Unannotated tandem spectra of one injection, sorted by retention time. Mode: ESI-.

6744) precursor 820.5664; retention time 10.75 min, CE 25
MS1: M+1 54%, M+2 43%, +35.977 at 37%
moz <- c(168.0431, 252.0639, 253.2168, 255.2343, 269.2496, 270.2538, 271.2561, 279.2347, 281.2496, 282.2533, 283.2646, 303.2332, 309.2820, 329.2503, 358.2848, 451.0500, 506.3262, 509.4550, 760.5821, 770.5739)
rel_int <- c(4, 4, 4, 5, 15, 11, 5, 5, 100, 14, 31, 25, 11, 64, 4, 4, 5, 4, 10, 31)

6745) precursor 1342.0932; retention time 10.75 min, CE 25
moz <- c(202.9676, 281.2504, 301.9521, 539.1697, 744.5581, 924.2375, 1301.9236)
rel_int <- c(23, 100, 61, 28, 79, 31, 33)

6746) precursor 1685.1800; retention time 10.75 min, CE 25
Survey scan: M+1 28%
moz <- c(83.3641, 112.9849, 120.5345, 213.5271, 281.2509, 301.9043, 693.9872, 703.0526, 784.8541, 809.4775, 829.6921, 962.8206, 1210.5051, 1580.3091)
rel_int <- c(7, 100, 8, 19, 13, 17, 8, 8, 7, 8, 7, 9, 9, 10)

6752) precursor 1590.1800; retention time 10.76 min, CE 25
moz <- c(168.0428, 253.2176, 255.2338, 279.2341, 281.2497, 282.2545, 283.2651, 307.2670, 480.3125, 506.3240, 744.5582, 770.5739)
rel_int <- c(2, 7, 18, 4, 100, 3, 3, 2, 2, 3, 35, 36)

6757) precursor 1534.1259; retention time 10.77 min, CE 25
moz <- c(78.9582, 80.4914, 86.2369, 151.3271, 196.0380, 231.2127, 255.2347, 257.2295, 281.2509, 285.2586, 301.2187, 301.2549, 303.2352, 329.2499, 342.2492, 355.2662, 418.2762, 436.2836, 464.3174, 630.9965, 748.5321, 774.5556)
rel_int <- c(4, 4, 3, 4, 5, 4, 6, 13, 11, 20, 69, 6, 7, 100, 4, 32, 9, 24, 12, 5, 92, 17)

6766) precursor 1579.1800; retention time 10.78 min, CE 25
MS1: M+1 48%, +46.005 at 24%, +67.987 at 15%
moz <- c(81.3159, 87.8512, 94.3215, 103.9780, 255.2330, 256.2376, 269.2498, 270.2538, 279.2358, 281.2493, 282.2540, 283.2648, 305.2527, 357.2809, 732.5562, 733.5620, 744.5633, 770.5667, 771.5779, 1183.5682)
rel_int <- c(7, 8, 8, 7, 36, 8, 60, 21, 20, 100, 26, 9, 11, 11, 36, 29, 9, 36, 31, 9)

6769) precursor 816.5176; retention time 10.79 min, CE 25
moz <- c(78.9583, 140.0117, 152.9957, 267.2339, 279.2332, 281.2498, 283.2405, 285.2592, 301.2185, 305.2491, 306.2539, 307.2581, 309.2810, 310.2861, 327.2346, 329.2502, 436.2875, 464.3119, 506.3277, 729.5423, 748.5317, 756.5688)
rel_int <- c(14, 7, 15, 55, 8, 70, 24, 22, 45, 23, 22, 10, 62, 11, 64, 100, 21, 7, 11, 18, 59, 53)

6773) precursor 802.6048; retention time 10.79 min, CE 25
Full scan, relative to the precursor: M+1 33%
moz <- c(78.9582, 152.9954, 168.0435, 224.0705, 229.1976, 253.2176, 267.2341, 267.2693, 279.2338, 281.2496, 283.2423, 327.2344, 355.2662, 356.2703, 357.2715, 419.2575, 474.3372, 492.3484, 701.5145, 742.5787)
rel_int <- c(5, 3, 4, 4, 8, 9, 57, 2, 9, 38, 42, 100, 3, 4, 2, 4, 11, 34, 6, 38)

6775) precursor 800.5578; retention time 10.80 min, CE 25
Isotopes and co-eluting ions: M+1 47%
moz <- c(140.0115, 196.0383, 257.2280, 267.2342, 279.2340, 281.2505, 293.2512, 311.2753, 355.2658, 444.2874, 462.3016, 478.3315, 740.5637, 800.5621)
rel_int <- c(3, 3, 3, 6, 29, 7, 7, 18, 100, 7, 22, 2, 17, 24)

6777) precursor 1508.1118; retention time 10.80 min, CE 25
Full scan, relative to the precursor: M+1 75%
moz <- c(88.0221, 106.2475, 142.6379, 149.6682, 181.0622, 255.2339, 285.2588, 301.2195, 303.2341, 329.2500, 436.2850, 438.2606, 645.6129, 690.5112, 748.5313, 1006.9900)
rel_int <- c(5, 6, 6, 7, 7, 23, 17, 33, 15, 100, 24, 7, 7, 14, 69, 7)

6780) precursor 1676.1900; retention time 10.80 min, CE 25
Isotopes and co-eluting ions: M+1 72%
moz <- c(78.9582, 82.9748, 117.2869, 129.1920, 152.9963, 165.7695, 178.8304, 180.9898, 223.0039, 231.5775, 241.0128, 283.2658, 301.8943, 301.9507, 307.2644, 308.2710, 310.1116, 419.2572, 731.6451, 796.5638, 889.5842, 890.5855)
rel_int <- c(13, 6, 8, 8, 14, 8, 8, 6, 16, 8, 26, 38, 11, 11, 41, 10, 7, 10, 8, 9, 95, 100)

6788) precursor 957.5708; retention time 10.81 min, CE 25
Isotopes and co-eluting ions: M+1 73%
moz <- c(78.9583, 152.9959, 223.0014, 241.0125, 283.2650, 301.8997, 307.2654, 412.3111, 419.2596, 486.9567, 519.0169, 571.7458, 581.3105, 889.5842, 892.1981)
rel_int <- c(4, 4, 4, 15, 20, 11, 29, 4, 8, 5, 4, 5, 10, 100, 4)

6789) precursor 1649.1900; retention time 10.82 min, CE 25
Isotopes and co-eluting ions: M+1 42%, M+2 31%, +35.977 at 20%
moz <- c(76.0494, 78.9581, 224.5598, 241.0129, 273.1681, 279.2328, 281.2492, 282.2555, 283.2657, 301.9028, 307.2651, 327.2332, 328.2393, 419.2544, 581.3098, 770.5702, 771.5762, 802.5789, 803.5845, 889.5848, 913.7222, 1359.5685)
rel_int <- c(6, 12, 7, 15, 7, 19, 31, 10, 22, 11, 23, 22, 13, 14, 9, 22, 19, 19, 25, 100, 7, 7)

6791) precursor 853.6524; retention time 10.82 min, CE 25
moz <- c(78.9584, 108.0757, 168.0429, 268.9254, 283.2671, 303.2344, 329.2510, 330.2542, 566.7344, 793.6224)
rel_int <- c(10, 3, 23, 3, 5, 14, 11, 7, 4, 100)

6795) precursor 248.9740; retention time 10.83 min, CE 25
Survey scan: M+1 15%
moz <- c(112.9841, 248.9740)
rel_int <- c(1, 100)

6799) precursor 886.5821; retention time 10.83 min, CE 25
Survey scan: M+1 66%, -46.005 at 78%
moz <- c(112.9851, 223.0069, 281.2499, 301.8985, 637.9565)
rel_int <- c(100, 9, 15, 15, 10)

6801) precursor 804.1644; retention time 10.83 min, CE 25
moz <- c(253.2182, 255.2337, 281.2496, 283.2653, 480.3112, 744.5580)
rel_int <- c(6, 48, 100, 2, 6, 43)

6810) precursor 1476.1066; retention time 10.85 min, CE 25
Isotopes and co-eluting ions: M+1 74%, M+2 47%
moz <- c(140.0114, 253.2178, 255.2339, 281.2496, 301.9506, 452.2805, 690.5140, 716.5259)
rel_int <- c(3, 2, 41, 100, 2, 4, 2, 38)

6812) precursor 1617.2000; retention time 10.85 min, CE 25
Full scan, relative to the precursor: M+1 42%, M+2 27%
moz <- c(83.1222, 154.0539, 235.2445, 236.1559, 255.2341, 279.2331, 280.2384, 281.2495, 282.2546, 283.2661, 299.7518, 307.2636, 571.6499, 684.7286, 770.5763, 771.5805, 797.5912, 1318.6432)
rel_int <- c(8, 10, 8, 8, 12, 65, 21, 100, 44, 28, 9, 13, 9, 8, 61, 62, 11, 9)

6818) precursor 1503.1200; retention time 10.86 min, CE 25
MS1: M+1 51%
moz <- c(140.0114, 213.6577, 253.2178, 255.2337, 256.2372, 281.2496, 282.2530, 452.2779, 716.5276, 717.5301)
rel_int <- c(3, 2, 3, 37, 8, 100, 28, 4, 27, 24)

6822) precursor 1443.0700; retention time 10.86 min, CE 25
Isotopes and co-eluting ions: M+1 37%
moz <- c(173.9392, 174.1218, 255.2340, 281.2497, 282.2541, 305.2498, 306.2533, 436.2868, 444.1075, 716.5306, 717.5359, 724.5336, 725.5339, 1064.9984)
rel_int <- c(7, 7, 27, 91, 26, 100, 30, 10, 6, 18, 19, 23, 27, 10)

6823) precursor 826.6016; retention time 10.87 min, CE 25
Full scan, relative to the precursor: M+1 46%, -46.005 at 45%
moz <- c(152.9954, 163.0471, 277.2151, 277.2514, 279.2333, 281.2498, 283.2657, 293.2512, 301.9024, 303.2348, 305.2500, 384.3251, 419.2575, 430.8422, 465.9170, 659.7206, 735.0359, 766.5820)
rel_int <- c(13, 7, 8, 7, 17, 18, 16, 22, 16, 43, 100, 7, 13, 9, 8, 8, 8, 67)

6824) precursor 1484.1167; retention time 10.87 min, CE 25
moz <- c(75.9745, 127.8360, 255.2333, 279.2346, 281.2495, 282.2538, 297.2227, 301.9620, 303.2341, 305.2500, 452.2826, 706.3077, 716.5254, 717.5302, 724.5353, 766.5427)
rel_int <- c(3, 3, 33, 6, 100, 10, 4, 5, 18, 35, 4, 3, 38, 4, 12, 10)

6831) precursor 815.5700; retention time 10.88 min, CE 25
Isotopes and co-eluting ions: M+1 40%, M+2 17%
moz <- c(78.9584, 152.9953, 279.2331, 281.2499, 282.2533, 283.2650, 284.2686, 305.2502, 306.2540, 307.2634, 308.2681, 309.2810, 310.2837, 338.3139, 419.2589, 420.2618, 437.2713, 438.2734, 445.2745, 728.5361, 755.5833, 815.5707)
rel_int <- c(38, 75, 12, 18, 19, 48, 39, 38, 35, 28, 14, 27, 23, 10, 27, 20, 10, 11, 11, 100, 48, 25)

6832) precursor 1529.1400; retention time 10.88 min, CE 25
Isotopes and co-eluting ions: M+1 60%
moz <- c(140.0120, 253.2188, 255.2336, 256.2365, 281.2496, 282.2533, 452.2773, 716.5255, 717.5306, 742.5394, 743.5483)
rel_int <- c(2, 3, 24, 4, 100, 26, 3, 17, 18, 6, 7)

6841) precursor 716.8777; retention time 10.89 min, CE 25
moz <- c(140.0114, 196.0382, 253.2183, 255.2338, 256.2365, 281.2496, 282.2528, 283.2645, 452.2805)
rel_int <- c(3, 2, 7, 36, 3, 100, 11, 2, 4)

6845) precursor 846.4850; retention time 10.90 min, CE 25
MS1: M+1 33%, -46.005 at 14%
moz <- c(79.1004, 86.1125, 164.9718, 196.0384, 255.2340, 279.9922, 281.2495, 298.0016, 303.2361, 368.2758, 385.1926, 411.2064, 490.2300, 516.2375, 536.2339, 562.2501, 846.4846)
rel_int <- c(3, 3, 3, 3, 13, 6, 35, 21, 4, 3, 7, 16, 3, 4, 34, 15, 100)

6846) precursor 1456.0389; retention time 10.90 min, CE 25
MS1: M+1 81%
moz <- c(78.9585, 140.0117, 253.2196, 255.2339, 255.2623, 281.2497, 282.2533, 283.2659, 303.2344, 452.2825, 716.5263, 1456.0367)
rel_int <- c(2, 3, 8, 35, 3, 100, 3, 3, 3, 4, 36, 3)

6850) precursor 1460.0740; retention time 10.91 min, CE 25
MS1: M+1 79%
moz <- c(140.0114, 253.2177, 255.2339, 281.2496, 478.2958, 716.5266, 742.5425)
rel_int <- c(2, 5, 13, 100, 3, 18, 18)

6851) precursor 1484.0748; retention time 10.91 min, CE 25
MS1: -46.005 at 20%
moz <- c(78.9582, 140.0105, 196.0383, 253.2175, 255.2337, 259.2436, 281.2496, 282.2538, 283.2652, 303.2339, 305.2513, 452.2822, 480.3126, 716.5264, 717.5302, 766.5422)
rel_int <- c(4, 6, 4, 9, 30, 7, 100, 8, 42, 90, 3, 5, 8, 37, 3, 41)

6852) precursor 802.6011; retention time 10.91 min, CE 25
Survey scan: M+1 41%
moz <- c(78.9582, 107.0856, 152.9957, 213.1164, 231.0374, 253.2190, 255.2335, 267.2341, 279.2342, 281.2495, 283.2437, 283.2711, 293.2509, 327.2344, 419.2564, 437.2686, 492.3513, 531.8798, 701.5114, 715.5311, 742.5743)
rel_int <- c(15, 6, 25, 6, 6, 42, 20, 92, 60, 100, 27, 13, 35, 64, 16, 7, 30, 6, 15, 11, 96)

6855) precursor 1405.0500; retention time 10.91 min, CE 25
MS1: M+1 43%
moz <- c(110.0167, 253.2182, 255.2332, 267.2350, 268.2368, 281.2497, 282.2534, 301.8951, 357.1913, 686.5134, 687.5194, 716.5233, 717.5280)
rel_int <- c(11, 26, 28, 67, 21, 100, 28, 15, 9, 25, 23, 33, 28)

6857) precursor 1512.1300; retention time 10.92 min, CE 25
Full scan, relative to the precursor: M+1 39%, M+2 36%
moz <- c(81.1257, 140.0113, 244.8215, 244.8499, 253.2170, 255.2338, 261.4655, 281.2497, 282.2534, 283.2636, 284.2696, 303.2339, 304.2380, 305.2468, 352.8033, 716.5247, 717.5312, 743.5484, 744.5522, 766.5471, 767.5397, 768.5471)
rel_int <- c(4, 4, 4, 4, 9, 16, 4, 100, 30, 16, 10, 38, 17, 5, 4, 13, 5, 8, 5, 7, 10, 4)

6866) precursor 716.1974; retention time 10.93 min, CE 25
moz <- c(140.0113, 196.0380, 253.2181, 255.2337, 281.2496, 283.2652, 452.2804)
rel_int <- c(3, 2, 15, 33, 100, 5, 4)

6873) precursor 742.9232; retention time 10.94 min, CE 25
moz <- c(140.0111, 281.2496, 282.2529, 478.2962)
rel_int <- c(2, 100, 13, 3)

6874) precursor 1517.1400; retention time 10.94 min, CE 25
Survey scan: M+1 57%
moz <- c(197.0059, 226.1439, 281.2496, 282.2538, 399.5353, 478.2961, 683.7497, 742.5420, 743.5494, 869.5311, 1254.1854)
rel_int <- c(2, 2, 100, 25, 2, 4, 2, 20, 19, 2, 3)

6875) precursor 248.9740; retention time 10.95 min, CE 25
moz <- c(213.7446, 248.9740)
rel_int <- c(2, 100)

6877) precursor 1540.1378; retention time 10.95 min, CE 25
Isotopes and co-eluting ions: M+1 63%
moz <- c(90.3975, 112.2988, 140.0117, 191.0927, 195.3337, 259.2449, 281.2489, 282.2531, 283.2654, 303.2340, 303.2740, 480.3116, 505.4067, 766.5446, 818.8256, 1243.3873)
rel_int <- c(3, 3, 4, 3, 3, 3, 16, 5, 39, 100, 5, 11, 3, 42, 3, 4)

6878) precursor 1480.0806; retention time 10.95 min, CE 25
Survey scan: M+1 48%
moz <- c(216.8403, 255.2346, 281.2500, 283.2639, 301.9496, 303.2339, 329.2504, 736.5328, 742.5412)
rel_int <- c(10, 31, 100, 12, 15, 66, 22, 24, 17)

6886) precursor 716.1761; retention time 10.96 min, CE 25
moz <- c(140.0113, 196.0381, 253.2180, 255.2337, 281.2495, 283.2655, 452.2788)
rel_int <- c(3, 2, 23, 33, 100, 8, 4)

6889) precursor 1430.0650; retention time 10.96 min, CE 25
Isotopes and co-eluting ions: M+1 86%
moz <- c(229.0708, 253.2184, 267.2340, 281.2499, 301.8951, 391.2587, 473.9975, 639.2570, 686.5224, 742.5369)
rel_int <- c(7, 14, 53, 100, 11, 7, 9, 6, 11, 14)

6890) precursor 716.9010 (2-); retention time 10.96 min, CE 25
moz <- c(140.0111, 196.0381, 253.2180, 254.2211, 255.2337, 256.2368, 281.2495, 282.2524, 283.2650, 452.2797)
rel_int <- c(3, 2, 26, 2, 32, 3, 100, 11, 7, 5)

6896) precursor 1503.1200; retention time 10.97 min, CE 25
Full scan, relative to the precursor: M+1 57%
moz <- c(140.0116, 253.2185, 255.2331, 256.2378, 281.2496, 282.2525, 283.2657, 303.2332, 716.5256, 717.5279, 742.5413, 743.5436, 1169.6931)
rel_int <- c(4, 13, 16, 3, 100, 27, 3, 3, 14, 13, 11, 13, 2)

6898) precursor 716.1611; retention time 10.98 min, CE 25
moz <- c(140.0115, 196.0379, 253.2181, 255.2337, 281.2496, 283.2654, 452.2796)
rel_int <- c(3, 2, 29, 34, 100, 9, 4)

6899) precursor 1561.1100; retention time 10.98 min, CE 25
moz <- c(79.9554, 93.9515, 119.0066, 156.0381, 211.3906, 281.2487, 283.2654, 284.2695, 303.2341, 304.2376, 309.2782, 329.2493, 330.2566, 448.1206, 766.5464, 767.5494, 792.5599, 793.5627, 1218.8248)
rel_int <- c(8, 7, 8, 7, 8, 41, 55, 18, 100, 23, 8, 57, 15, 8, 22, 29, 19, 32, 8)

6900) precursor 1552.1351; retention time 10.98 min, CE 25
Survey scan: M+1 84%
moz <- c(76.0656, 140.0108, 237.4224, 247.7629, 259.2439, 281.2494, 283.2654, 303.2342, 304.2382, 313.3209, 329.2502, 385.2567, 407.0598, 480.3100, 715.7861, 748.2558, 766.5432, 792.5644, 1194.4060, 1212.6349)
rel_int <- c(3, 4, 3, 3, 10, 12, 37, 100, 3, 2, 6, 3, 3, 9, 3, 3, 50, 4, 3, 3)

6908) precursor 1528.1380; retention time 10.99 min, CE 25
moz <- c(253.2176, 281.2495, 283.2654, 303.2334, 304.2376, 478.2973, 716.5209, 742.5425)
rel_int <- c(3, 100, 3, 5, 2, 4, 2, 27)

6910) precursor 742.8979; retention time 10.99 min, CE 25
moz <- c(140.0113, 281.2496, 282.2529, 478.2962)
rel_int <- c(2, 100, 10, 3)

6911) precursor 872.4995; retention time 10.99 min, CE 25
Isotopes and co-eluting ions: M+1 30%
moz <- c(112.9850, 274.9275, 281.2492, 298.0024, 355.2673, 411.2095, 562.2509, 872.4987)
rel_int <- c(23, 7, 50, 20, 11, 29, 53, 100)

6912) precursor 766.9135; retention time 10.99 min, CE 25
moz <- c(140.0114, 196.0380, 205.1963, 259.2438, 283.2652, 284.2685, 303.2340, 304.2374, 480.3116)
rel_int <- c(5, 3, 2, 8, 46, 5, 100, 13, 9)

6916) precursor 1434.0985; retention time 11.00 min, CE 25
moz <- c(140.0113, 253.2180, 255.2336, 281.2496, 282.2518, 283.2649, 452.2803, 716.5265)
rel_int <- c(4, 41, 31, 100, 3, 11, 5, 59)

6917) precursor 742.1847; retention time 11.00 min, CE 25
moz <- c(281.2496, 478.2956)
rel_int <- c(100, 3)

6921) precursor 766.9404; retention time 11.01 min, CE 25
moz <- c(140.0113, 196.0381, 259.2437, 283.2653, 284.2686, 303.2340, 304.2375, 480.3115)
rel_int <- c(5, 4, 8, 45, 5, 100, 14, 7)

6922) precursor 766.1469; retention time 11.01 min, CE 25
moz <- c(140.0112, 196.0386, 259.2439, 283.2653, 303.2340, 480.3116)
rel_int <- c(4, 3, 7, 43, 100, 8)

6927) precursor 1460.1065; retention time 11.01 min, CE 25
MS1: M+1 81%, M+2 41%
moz <- c(140.0114, 253.2179, 255.2339, 281.2495, 478.2959, 716.5263, 742.5427)
rel_int <- c(2, 7, 4, 100, 4, 8, 27)

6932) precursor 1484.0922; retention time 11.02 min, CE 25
moz <- c(78.9584, 140.0118, 196.0378, 253.2176, 255.2343, 259.2448, 281.2494, 282.2528, 283.2653, 301.9020, 303.2340, 480.3097, 716.5283, 766.5422)
rel_int <- c(3, 4, 2, 9, 6, 5, 17, 3, 46, 5, 100, 8, 8, 50)

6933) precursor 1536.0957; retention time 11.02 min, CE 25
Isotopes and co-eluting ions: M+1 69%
moz <- c(140.0113, 253.2183, 255.2339, 281.2134, 281.2494, 282.2524, 283.2651, 285.2607, 301.9507, 303.2342, 304.2373, 309.2808, 329.2504, 480.3141, 702.5458, 716.5253, 742.5424, 758.5732, 766.5449, 767.5506, 768.5504, 792.5577)
rel_int <- c(5, 5, 26, 5, 100, 4, 43, 4, 4, 46, 11, 6, 59, 5, 9, 4, 22, 7, 8, 6, 4, 37)

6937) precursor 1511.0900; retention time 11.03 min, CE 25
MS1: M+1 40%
moz <- c(78.9584, 140.0117, 196.0385, 205.1971, 259.2441, 281.2496, 282.2530, 283.2653, 284.2676, 303.2340, 304.2378, 329.2501, 330.2540, 478.2983, 480.3107, 481.3163, 742.5450, 743.5438, 766.5424, 767.5463, 792.5613, 793.5648)
rel_int <- c(4, 7, 4, 2, 7, 97, 27, 49, 11, 100, 31, 9, 4, 3, 8, 4, 18, 17, 29, 30, 3, 5)

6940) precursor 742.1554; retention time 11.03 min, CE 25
moz <- c(140.0114, 281.2495, 478.2964)
rel_int <- c(2, 100, 4)

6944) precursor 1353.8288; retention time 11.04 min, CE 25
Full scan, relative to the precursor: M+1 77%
moz <- c(259.9086, 301.9470, 335.8913, 593.1257)
rel_int <- c(50, 100, 53, 57)

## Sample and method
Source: Homo sapiens
Acquired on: ABI Sciex 6600 TripleTOF
Preparation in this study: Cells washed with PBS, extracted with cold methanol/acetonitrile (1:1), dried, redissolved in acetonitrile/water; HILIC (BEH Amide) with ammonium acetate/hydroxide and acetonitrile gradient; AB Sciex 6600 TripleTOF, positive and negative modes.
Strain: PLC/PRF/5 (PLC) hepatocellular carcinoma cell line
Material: Cultured cells
Genotype: wild type
Sample: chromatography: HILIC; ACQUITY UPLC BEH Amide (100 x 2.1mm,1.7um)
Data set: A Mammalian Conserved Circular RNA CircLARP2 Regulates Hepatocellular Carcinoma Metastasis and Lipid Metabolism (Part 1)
